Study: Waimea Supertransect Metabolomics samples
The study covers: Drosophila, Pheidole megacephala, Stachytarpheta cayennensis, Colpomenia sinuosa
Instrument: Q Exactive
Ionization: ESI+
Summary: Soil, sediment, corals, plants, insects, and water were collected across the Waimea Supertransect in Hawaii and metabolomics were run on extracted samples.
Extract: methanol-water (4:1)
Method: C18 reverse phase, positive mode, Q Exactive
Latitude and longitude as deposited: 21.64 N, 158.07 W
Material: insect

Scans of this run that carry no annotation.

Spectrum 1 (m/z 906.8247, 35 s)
{"peaks": [[90.9772,26],[130.9776,7],[158.9642,44],[190.0509,91],[191.0547,5],[206.0247,21],[226.9514,100],[357.1135,7],[362.9265,26],[430.9141,21]]}

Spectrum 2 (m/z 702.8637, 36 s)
{"peaks": [[90.9772,29],[130.9773,5],[158.9641,34],[190.0509,100],[191.0546,6],[206.0248,12],[226.9515,96],[294.9397,4],[357.1126,11],[362.9262,19],[430.9128,5]]}

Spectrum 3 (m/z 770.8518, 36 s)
{"peaks": [[130.9772,4],[154.0838,7],[182.0784,7],[190.0508,100],[191.0540,7],[196.0944,8],[206.0253,12],[206.0463,10],[357.1121,22]]}

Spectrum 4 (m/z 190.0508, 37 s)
{"peaks": [[85.0290,4],[130.9775,36],[131.0340,2],[190.0509,100]]}

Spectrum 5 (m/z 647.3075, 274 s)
{"peaks": [[94.0657,18],[108.0211,6],[109.0053,6],[119.0856,4],[126.0317,29],[245.2257,4],[252.0633,13],[262.2530,50],[270.0735,16],[303.0045,11],[332.0289,37],[350.0402,100],[368.0508,89]]}

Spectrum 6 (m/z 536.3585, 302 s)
{"peaks": [[86.0970,5],[104.1074,100],[132.1021,20],[536.3584,78]]}

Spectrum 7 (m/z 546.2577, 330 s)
{"peaks": [[124.9377,13],[167.9798,38],[185.9903,4],[485.2042,100],[546.2573,36]]}

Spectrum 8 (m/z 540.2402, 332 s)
{"peaks": [[154.9427,4],[200.9529,6],[210.9686,7],[343.1947,28],[479.1877,100],[497.1998,22]]}

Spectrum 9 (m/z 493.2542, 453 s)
{"peaks": [[90.9773,14],[220.9347,15],[288.9222,20],[425.2659,100]]}

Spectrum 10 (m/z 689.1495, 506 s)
{"peaks": [[90.9773,10],[158.9645,5],[226.9518,5],[349.2116,100],[417.1971,5],[485.1852,12]]}

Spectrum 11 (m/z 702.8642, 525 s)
{"peaks": [[90.9772,38],[158.9642,47],[226.9517,100],[362.9260,17],[430.9161,6]]}

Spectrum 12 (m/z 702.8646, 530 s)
{"peaks": [[90.9772,40],[158.9642,50],[226.9515,100],[294.9393,4],[362.9257,17],[430.9140,5]]}
